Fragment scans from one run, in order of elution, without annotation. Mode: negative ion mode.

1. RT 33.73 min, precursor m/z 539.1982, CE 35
493.1738[100]
495.2051[13]
521.2277[9]
341.0933[8]
377.1162[8]
215.1090[6]
503.2072[5]
301.0789[4]
359.2493[3]
447.2603[3]
201.1101[3]
469.0479[2]
494.2359[2]
363.3481[2]
441.2316[2]
451.3752[2]

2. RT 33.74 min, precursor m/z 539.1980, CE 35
493.2314[100]
521.2582[7]
377.0834[5]
359.2245[4]
495.1349[4]
215.0763[4]
503.2349[3]
341.0984[2]
423.1953[2]

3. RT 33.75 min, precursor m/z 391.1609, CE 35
345.2103[100]
373.1197[99]
347.3733[66]
331.2605[35]
179.0397[28]
313.1052[27]
341.3553[24]
361.3144[22]
229.2754[19]
279.1373[15]
343.1536[14]
287.3084[12]
327.2723[12]
227.0677[10]
293.1937[10]
323.3861[9]
363.4508[8]
228.1866[7]
169.1381[6]
307.2205[5]
257.1064[5]
224.1520[5]

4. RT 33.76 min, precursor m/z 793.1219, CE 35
441.0961[100]
351.1340[37]
424.2957[4]
423.2355[4]
350.0722[4]
442.2063[4]
521.0739[3]
440.1030[3]
413.1638[2]

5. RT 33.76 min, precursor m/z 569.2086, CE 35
523.2231[100]
479.2629[57]
551.2505[49]
525.1917[47]
522.5459[18]
393.1891[14]
521.1358[14]
483.1605[14]
453.2971[13]
415.1862[13]
481.4611[12]
397.1384[9]
485.0587[9]
389.4380[9]
449.2203[8]
390.1924[8]
493.3323[7]
259.0329[7]
377.1953[6]
533.1863[6]
437.3572[5]
407.1490[5]
539.2422[4]
207.1921[4]
193.0885[4]
355.1235[4]
327.1528[4]
549.2145[3]
269.1184[3]
174.9982[3]
283.2188[3]
532.5345[3]
530.4216[3]
345.2308[3]
451.3209[3]
225.1399[3]

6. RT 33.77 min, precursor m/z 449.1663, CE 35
403.2008[100]
405.0925[59]
241.1646[28]
431.2073[21]
333.3632[17]
287.1160[15]
401.3168[12]
223.0929[9]
361.2002[9]
269.1002[5]
389.2250[5]
397.2454[5]
161.0939[4]
351.1163[4]
327.2672[3]
317.2173[3]
293.1347[3]
259.0851[3]
359.0085[3]
243.2773[3]
339.3109[2]
219.1344[2]
309.1311[2]

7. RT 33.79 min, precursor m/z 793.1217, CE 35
441.1120[100]
351.1010[36]
520.9835[5]
424.2495[4]
423.1166[3]
350.0987[3]
442.1212[3]
412.9924[2]

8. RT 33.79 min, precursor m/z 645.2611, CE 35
627.3391[100]
469.3050[88]
585.3203[12]
307.2404[11]
451.3089[5]
609.2667[5]
565.1978[4]
583.3672[3]
439.0886[3]
483.3604[3]
601.0640[2]
539.3411[2]
581.1010[2]
309.0717[2]
555.3688[2]
525.3863[2]

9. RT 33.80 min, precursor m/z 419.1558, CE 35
257.0822[100]
161.0059[77]
179.0527[34]
401.2440[24]
239.2458[19]
213.1250[14]
328.9996[14]
142.9313[8]
375.1233[7]
373.1854[7]
225.1963[6]
186.9589[6]
367.4479[5]
159.1063[5]
358.1901[5]
339.3514[4]
303.3509[4]
383.2470[4]
221.1074[4]
124.9823[3]
377.0077[3]
289.2665[3]
254.9052[3]
374.1320[3]
357.2762[3]
287.2263[3]
299.0754[3]
131.0253[3]
403.9094[2]
237.1357[2]
389.3685[2]
285.2282[2]

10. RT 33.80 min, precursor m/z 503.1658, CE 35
341.1560[100]
359.1643[3]

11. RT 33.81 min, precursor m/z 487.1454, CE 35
162.9781[100]
323.1491[4]
425.1248[2]

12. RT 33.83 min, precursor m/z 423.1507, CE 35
405.2214[100]
363.1204[71]
175.0171[34]
156.9792[21]
172.9313[21]
305.1446[20]
377.2046[15]
387.1250[9]
215.0058[8]
361.2490[8]
335.1351[8]
131.0259[6]
191.0397[6]
347.0511[6]
179.1119[5]
318.9299[4]
193.0301[4]
142.8768[4]
343.1655[3]
337.3610[3]
317.1130[3]
260.2368[3]
181.0570[2]
287.1198[2]
404.4625[2]
160.9826[2]
235.1060[2]
402.2184[2]
261.1928[2]
223.2042[2]

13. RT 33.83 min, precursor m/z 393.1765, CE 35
347.1203[100]
345.2055[65]
300.1305[47]
348.1568[44]
331.2597[31]
313.1992[29]
178.9717[29]
375.2158[20]
329.9847[10]
378.2949[7]
282.8815[6]
333.2789[5]
161.1324[5]
282.2302[4]
231.0663[3]
339.0763[3]
195.1746[3]
301.3207[3]
299.3205[2]
279.2726[2]

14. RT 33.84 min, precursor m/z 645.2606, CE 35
627.2932[100]
469.3066[87]
307.2043[11]
451.3106[10]
585.2219[9]
565.2198[8]
609.2316[5]
583.3961[4]
483.2396[2]
601.2054[2]

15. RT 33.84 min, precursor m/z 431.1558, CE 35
299.2177[100]
148.9757[64]
190.9909[33]
130.9972[29]
178.8717[14]
251.0340[11]
142.9835[9]
384.8183[8]
160.9178[7]
269.2334[7]
413.1261[6]
233.0942[6]
293.1401[6]
137.0396[4]
124.9294[4]
374.1899[4]
375.0808[3]
297.3391[2]
311.1532[2]
244.9088[2]

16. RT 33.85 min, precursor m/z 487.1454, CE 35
162.9816[100]
469.3422[3]
323.1117[2]

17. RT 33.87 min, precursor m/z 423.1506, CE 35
405.1677[100]
363.2018[56]
175.0366[36]
173.0650[25]
377.1790[14]
157.0861[13]
361.1561[11]
291.1459[10]
305.1144[8]
214.8358[8]
190.9971[8]
192.9827[7]
247.2256[5]
130.9935[5]
261.1073[5]
178.9236[5]
387.3488[5]
161.0821[5]
335.3299[4]
375.3050[4]
143.0839[4]
337.1997[4]
379.3082[4]
235.0956[3]
343.3197[3]
148.9406[3]
317.2452[2]
241.1107[2]
260.0873[2]
183.1585[2]
293.1202[2]

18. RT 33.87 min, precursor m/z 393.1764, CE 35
347.0881[100]
345.1466[70]
348.2678[60]
300.0389[56]
178.9170[34]
331.3230[32]
313.0970[28]
378.1763[20]
375.1723[15]
330.3962[15]
283.1843[9]
248.9748[5]
143.0022[4]
269.3078[3]
363.1118[3]
213.1585[3]
118.9293[3]
297.1257[3]
231.0805[2]
314.1423[2]
282.2397[2]
359.2224[2]

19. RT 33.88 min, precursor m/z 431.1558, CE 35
299.1081[100]
148.9557[71]
191.0656[28]
130.8919[24]
178.9496[13]
251.0126[8]
160.8397[7]
413.2386[7]
143.0707[6]
220.8502[6]
293.0128[4]
232.9062[4]
124.9739[4]
269.1385[3]
386.9853[3]
385.1525[2]

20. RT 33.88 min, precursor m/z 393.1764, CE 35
346.2617[100]
348.1504[94]
301.1140[77]
332.3207[64]
349.2787[55]
314.1813[34]
179.0544[34]
377.2943[30]
179.9810[26]
345.1840[22]
330.9235[21]
289.2739[19]
284.2192[16]
376.2090[15]
350.2296[13]
379.2126[13]
213.1508[9]
283.2523[8]
300.0101[7]
196.2165[6]
302.0989[5]
299.2621[5]
161.0868[4]
261.0108[4]
250.0612[3]
112.8716[3]
246.1232[2]

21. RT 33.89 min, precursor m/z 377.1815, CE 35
215.1980[100]
141.0777[17]
197.1234[10]
153.0976[7]
359.1678[6]
317.2339[6]
123.0139[5]
171.1904[5]
179.0275[4]

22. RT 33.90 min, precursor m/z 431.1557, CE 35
299.0674[100]
148.9734[82]
191.0446[36]
130.9474[31]
300.0451[16]
160.8340[10]
250.9876[9]
179.0345[8]
220.9329[6]
143.1057[5]
233.0651[4]
124.9139[4]
150.0039[4]
293.0432[3]
413.3846[2]

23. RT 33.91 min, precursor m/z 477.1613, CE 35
459.2519[100]
345.0772[41]
431.2660[39]
233.0984[38]
327.2450[35]
315.0341[33]
293.0831[25]
257.2366[23]
152.9867[21]
441.0609[18]
161.0058[17]
335.0903[15]
182.9884[15]
417.2770[14]
313.1974[12]
310.0613[11]
291.1198[10]
369.2267[10]
329.2371[10]
395.6759[10]
353.4008[9]
167.1025[9]
359.2099[9]
399.3799[8]
347.4214[8]
297.0890[8]
457.3812[8]
438.9893[8]
400.6993[8]
190.9959[7]
433.1262[7]
283.1035[6]
251.1495[6]
269.2684[6]
171.8385[5]
355.1687[4]

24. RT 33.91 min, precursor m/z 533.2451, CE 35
487.2524[100]
337.0498[6]
515.1970[6]
497.2972[4]
355.0985[4]
357.1433[4]
501.2541[3]
193.0875[3]

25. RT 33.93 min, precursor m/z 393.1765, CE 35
348.1782[100]
301.1320[46]
346.2162[41]
349.1357[33]
314.1943[25]
179.0029[25]
180.0779[24]
379.1229[21]
300.3107[20]
332.2317[16]
331.2615[16]
377.3619[11]
376.2959[11]
284.2724[7]
316.1442[7]
351.1651[6]
144.0702[4]
113.9467[4]
344.8310[4]
280.2566[4]
362.3618[3]
330.2357[3]
350.3474[2]
364.1531[2]

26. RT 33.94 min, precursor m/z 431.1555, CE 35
299.1224[100]
148.9049[91]
191.0778[34]
131.0131[27]
300.1966[26]
179.0193[10]
250.9469[10]
143.1091[8]
293.1129[5]
233.1613[5]
150.0639[5]
220.9883[5]
125.0833[3]
192.0166[2]

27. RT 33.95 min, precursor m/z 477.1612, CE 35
459.1682[100]
345.0180[42]
190.9035[26]
293.2073[16]
416.9617[13]
315.2344[13]
433.7167[13]
343.0288[12]
431.2809[12]
257.1514[11]
458.4350[10]
187.0625[10]
375.1961[9]
442.1991[8]
385.0112[7]
351.2921[6]
337.3904[6]
415.8849[6]
181.1071[6]
152.9375[6]
355.1604[6]
271.2249[5]
277.1616[5]
168.9508[5]
389.1793[4]
275.1418[4]
297.2226[4]
311.3876[4]
461.5542[4]
227.2206[4]
258.8603[3]
441.1847[3]
294.0856[3]
165.0414[3]
247.0270[3]
403.3196[3]

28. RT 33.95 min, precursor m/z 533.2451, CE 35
487.2514[100]
337.2496[3]
355.2138[2]

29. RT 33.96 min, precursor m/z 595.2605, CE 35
549.2709[100]
551.2371[5]
577.1202[4]
529.2234[3]

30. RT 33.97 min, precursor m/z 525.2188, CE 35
481.1791[100]
509.3181[49]
347.2064[27]
351.3114[21]
467.3110[14]
508.4423[11]
365.2415[11]
421.1490[8]
409.1895[5]
491.0409[5]
438.8875[5]
309.1458[4]
483.1867[4]
336.1881[4]
175.1236[4]
337.0916[4]
517.7619[4]
439.4887[3]
333.3148[3]
161.0921[3]
267.1894[3]
335.1019[3]
447.1002[3]
488.9230[2]
510.4040[2]

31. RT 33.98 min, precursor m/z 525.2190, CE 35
481.3309[100]
509.2352[73]
347.1461[20]
351.2053[19]
467.1630[16]
365.2469[9]
335.1332[9]
447.2206[9]
175.0082[9]
483.1779[7]
409.1877[7]
480.7251[7]
421.2447[7]
309.1826[6]
491.3253[5]
337.1010[4]
157.0695[4]
275.1361[4]
489.1754[4]
376.9844[4]
437.2560[3]
293.2658[3]
463.1132[3]
445.2564[2]
256.7680[2]
407.2427[2]
239.2203[2]
439.0624[2]
369.3434[2]
241.2627[2]

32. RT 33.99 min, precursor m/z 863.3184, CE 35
431.2219[100]
845.1475[79]
555.0202[62]
819.3088[50]
571.1612[48]
545.0135[40]
521.2281[34]
477.1959[32]
747.3214[32]
469.1063[28]
801.2747[25]
551.4509[24]
839.3199[24]
790.9548[17]
617.2546[17]
760.3122[17]
549.5901[16]
665.5861[14]
689.1729[13]
362.8512[13]
737.3492[13]
758.8279[13]
385.2795[10]
429.8962[10]
346.0855[10]

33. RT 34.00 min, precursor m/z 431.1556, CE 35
301.2067[100]
300.1934[84]
148.8987[70]
299.1480[38]
190.9991[32]
131.0298[24]
415.1849[22]
149.9188[22]
192.0757[20]
151.0166[18]
161.0909[18]
178.9731[13]
253.0895[11]
193.0787[10]
389.2004[8]
387.1230[8]
271.0978[7]
132.0842[6]
179.9489[6]
397.0967[6]
143.0875[6]
250.8930[5]
283.1348[5]
220.7504[5]
139.0651[5]
222.9361[5]
124.9788[5]
295.0049[4]
234.0017[4]
221.8335[4]
143.9263[4]
294.1450[3]
239.1278[3]
251.8918[3]
162.8429[3]
293.2656[3]

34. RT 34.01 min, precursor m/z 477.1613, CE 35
460.1371[100]
275.2846[65]
432.2329[55]
459.2184[43]
346.1590[41]
257.2464[30]
276.3002[29]
452.0476[25]
426.6565[23]
184.0792[19]
414.2758[18]
153.1333[18]
298.1704[18]
349.0173[18]
219.9371[18]
358.2714[16]
404.2388[15]
449.4330[15]
176.1348[13]
172.9664[12]
281.9923[12]
373.9394[11]
201.9149[11]
435.4614[11]
401.3997[10]
148.8908[9]
305.3072[9]
352.2843[9]
240.0873[9]
442.2312[8]
271.2536[8]
182.8372[8]
312.1777[8]
179.1058[7]
280.1521[7]
291.3614[7]

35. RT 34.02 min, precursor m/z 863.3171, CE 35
845.2299[100]
431.0814[85]
819.3674[42]
545.0501[41]
430.2803[41]
818.6266[24]
687.4796[24]
289.1244[17]
657.6566[16]
484.2286[16]
746.8241[13]
551.4355[10]
573.1888[9]
347.1708[8]
477.2226[8]
805.0582[8]
487.0316[8]
469.3038[7]
333.0313[7]
542.9163[5]
699.3030[5]
319.0588[4]

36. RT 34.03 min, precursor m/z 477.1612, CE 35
432.3102[100]
394.0606[34]
460.2010[30]
433.9867[26]
424.7198[23]
345.8325[22]
258.0653[19]
276.1412[18]
418.2660[15]
165.1984[13]
348.1779[12]
171.9058[11]
431.0797[11]
234.0799[7]
436.2336[7]
315.1915[7]
418.9624[7]
356.3663[6]
427.4156[6]
410.0762[6]
407.2398[5]
435.1609[5]
376.0317[5]
254.0240[5]
442.5364[5]
409.3978[5]
388.3719[5]
184.1402[5]
372.2705[4]
272.1903[4]
459.3659[4]
182.1533[4]
290.0723[4]
455.9922[4]
183.0054[4]
323.7195[4]

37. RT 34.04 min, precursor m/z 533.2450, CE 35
488.3508[100]
487.6703[28]
516.1078[4]
305.0912[4]
490.0893[2]

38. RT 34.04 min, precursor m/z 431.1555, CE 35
300.1597[100]
148.8335[98]
301.1842[74]
299.1553[60]
191.0960[41]
149.9306[34]
192.0394[27]
130.8553[23]
160.8417[19]
131.9175[11]
151.0418[11]
415.2431[10]
193.0708[10]
178.9934[8]
142.9164[8]
132.9927[7]
180.0602[7]
139.0865[6]
220.9109[6]
235.1353[6]
253.0356[5]
414.3853[4]
293.0315[4]
144.0630[4]
181.0032[4]
387.2528[4]
233.0995[3]
221.9891[3]
144.9742[3]
125.0063[3]
373.2159[3]
294.1159[3]
271.0741[2]
168.1246[2]

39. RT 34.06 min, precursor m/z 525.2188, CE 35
335.1345[100]
507.2886[80]
465.1384[24]
479.2386[21]
175.0087[19]
489.2890[12]
275.1764[11]
463.1792[10]
481.1739[7]
349.1033[6]
353.2012[5]
445.0567[4]
419.4304[4]
495.4935[3]
156.9333[3]
303.1632[3]
160.8909[3]
293.2405[2]
232.8356[2]
363.2234[2]
289.2436[2]
437.2433[2]
337.4119[2]

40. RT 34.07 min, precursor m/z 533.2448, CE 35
488.2078[100]
516.3510[5]

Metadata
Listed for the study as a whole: Petroselinum crispum, blank sample
Acquired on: LTQ-FT (Thermo Fisher Scientific)
Sample: cultivar: Paramount; treatment: greenhouse grown, 15N labeled; tissue: shoot
Title: LC-MS analysis of parsley
Accession: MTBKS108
